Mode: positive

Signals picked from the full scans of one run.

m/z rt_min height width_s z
126.978 19.22 7.1e0 6 -
345.831 19.22 6.4e0 7 -
272.891 19.22 6.1e0 10 -
140.962 19.23 1.7e1 6 -
142.972 19.23 1.1e1 7 -
128.963 19.25 1.6e1 13 -
410.817 19.25 8.3e0 7 -
153.971 19.25 5.1e0 12 -
301.862 19.28 8.1e0 7 -
110.984 19.28 8.1e0 9 -
124.963 19.28 6.1e0 7 -
147.959 19.30 2.0e1 9 -
125.978 19.30 1.6e1 8 -
339.848 19.30 1.0e1 10 -
113.971 19.30 6.3e0 10 -
140.965 19.32 1.4e1 5 -
294.883 19.32 7.1e0 9 -
101.942 19.32 6.1e0 8 -
446.768 19.33 1.2e1 7 -
146.960 19.35 1.4e1 5 -
155.014 19.35 6.1e0 9 -
124.968 19.37 5.1e0 6 -
253.869 19.40 4.4e0 11 -
